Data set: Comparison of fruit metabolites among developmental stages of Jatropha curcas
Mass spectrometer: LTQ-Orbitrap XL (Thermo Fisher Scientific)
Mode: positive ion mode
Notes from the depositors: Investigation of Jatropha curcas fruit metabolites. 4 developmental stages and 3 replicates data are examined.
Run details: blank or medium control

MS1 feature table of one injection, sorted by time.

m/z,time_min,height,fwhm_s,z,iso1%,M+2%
382.039,54.30,1.4e4,33,-,-,-
672.526,54.33,2.2e4,30,1,43,-
1088.519,54.33,1.6e4,280,-,-,-
235.199,54.41,2.2e4,34,-,-,-
534.937,54.44,4.3e4,7,-,-,-
603.535,54.44,4.1e4,498,-,-,-
540.448,54.44,2.5e4,30,-,-,-
309.986,54.44,2.4e4,35,-,-,-
411.996,54.44,2.2e4,292,-,-,-
584.474,54.44,2.0e4,35,-,-,-
1043.655,54.44,1.9e4,17,-,-,-
866.462,54.44,1.4e4,19,-,-,-
1399.189,54.50,1.6e4,144,-,-,-
1443.406,54.50,1.6e4,23,1,76,66
235.168,54.56,2.7e4,14,1,23,-
378.014,54.62,1.4e4,65,-,-,-
311.001,54.65,3.3e4,338,-,-,-
408.369,54.65,2.2e4,90,-,-,-
376.016,54.68,1.6e4,70,-,-,-
1089.520,54.68,1.5e4,81,-,-,-
236.188,54.71,2.4e4,67,-,-,-
541.949,54.71,2.0e4,76,-,-,-
496.421,54.71,1.7e4,89,-,-,-
1369.386,54.71,1.7e4,48,-,-,-
1126.689,54.74,5.5e4,563,-,-,-
251.176,54.74,2.7e4,323,-,-,-
383.033,54.74,2.5e4,331,-,-,-
309.989,54.74,2.5e4,14,-,-,-
148.061,54.74,2.0e4,216,-,-,-
556.942,54.74,1.9e4,7,-,-,-
1132.711,54.74,1.9e4,11,-,-,-
1362.266,54.74,1.9e4,9,-,-,-
1416.198,54.74,1.9e4,37,-,-,-
535.271,54.77,2.4e4,18,3,80,-
1083.687,54.77,1.4e4,14,-,-,-
376.027,54.80,4.5e4,35,-,-,-
378.024,54.80,4.5e4,34,-,-,-
847.634,54.89,2.2e4,292,-,-,-
378.027,54.97,5.5e4,14,-,-,-
380.025,54.97,2.0e4,12,-,-,-
309.004,55.06,3.2e4,310,-,-,-
376.061,55.09,1.9e4,28,-,-,-
378.013,55.09,1.7e4,25,-,-,-
376.062,55.15,1.5e4,78,-,-,-
378.028,55.18,3.3e4,14,-,-,-
376.027,55.18,3.3e4,28,-,-,-
593.158,55.21,4.2e4,12,1,31,20
223.064,55.21,3.0e4,14,-,-,-
611.169,55.21,2.7e4,10,1,31,-
371.102,55.24,1.7e4,14,-,-,-
378.042,55.27,5.3e4,12,-,-,-
656.227,55.27,1.7e4,12,-,-,-
534.937,55.35,3.5e4,11,-,-,-
307.992,55.35,1.5e4,14,-,-,-
653.572,55.38,3.9e4,306,-,-,-
378.052,55.38,2.1e4,62,-,-,-
309.987,55.38,1.9e4,23,-,-,-
378.059,55.44,1.8e4,44,-,-,-
376.063,55.44,1.6e4,10,-,-,-
535.272,55.47,2.3e4,18,-,-,-
540.448,55.47,1.9e4,25,-,-,-
415.700,55.53,1.7e4,37,-,-,-
307.989,55.65,2.1e4,30,-,-,-
452.395,55.65,1.9e4,25,1,32,-
1417.200,55.65,1.6e4,99,-,-,-
376.048,55.68,4.1e4,175,-,-,-
376.027,55.68,3.8e4,46,-,-,-
378.024,55.68,3.7e4,69,-,-,-
311.995,55.74,6.7e4,395,-,-,-
235.169,55.74,4.9e4,55,-,-,-
235.192,55.79,5.4e4,12,1,14,-
376.017,55.79,1.7e4,92,-,-,-
1326.173,55.85,2.0e4,86,-,-,-
687.642,55.88,1.5e4,53,-,-,-
354.337,55.91,3.0e4,21,-,-,-
309.990,55.97,1.9e4,19,1,27,59
378.042,56.00,8.1e4,41,-,-,-
132.102,56.00,5.4e4,430,-,-,-
376.029,56.03,3.6e4,16,-,-,-
378.027,56.03,3.2e4,16,-,-,-
1168.717,56.03,1.5e4,18,-,-,-
235.192,56.09,4.7e4,62,-,-,-
236.189,56.09,2.1e4,62,-,-,-
378.060,56.09,1.6e4,37,-,-,-
1121.643,56.12,4.5e4,55,-,-,-
116.144,56.12,3.4e4,322,-,-,-
1065.638,56.12,2.1e4,11,-,-,-
1107.706,56.12,1.6e4,48,-,-,-
235.190,56.15,4.7e4,69,-,-,-
376.054,56.15,1.6e4,16,-,-,-
235.198,56.18,2.8e4,64,-,-,-
235.163,56.24,3.3e4,18,-,-,-
235.197,56.24,3.0e4,35,-,-,-
1169.719,56.24,1.5e4,37,-,-,-
235.171,56.27,4.1e4,78,1,17,-
1132.208,56.27,2.2e4,37,-,-,-
236.189,56.30,1.9e4,18,-,-,-
376.019,56.30,1.4e4,62,-,-,-
376.026,56.35,3.6e4,41,-,-,-
378.043,56.44,7.7e4,25,-,-,-
376.029,56.44,3.8e4,39,-,-,-
378.025,56.44,3.6e4,28,1,12,29
378.047,56.47,5.6e4,26,-,-,-
708.512,56.62,6.1e4,30,1,46,14
680.481,56.62,3.4e4,33,1,48,-
235.204,56.62,1.7e4,26,-,-,-
235.157,56.65,1.7e4,30,-,-,-
235.195,56.71,2.5e4,25,-,-,-
382.040,56.71,1.6e4,132,-,-,-
235.200,56.74,1.9e4,35,-,-,-
229.141,56.74,1.8e4,166,-,-,-
376.055,56.74,1.6e4,14,-,-,-
378.052,56.74,1.4e4,57,-,-,-
897.629,56.82,5.8e4,26,1,48,-
1039.490,56.82,1.6e4,32,-,-,-
124.087,56.92,7.5e4,7,-,-,-
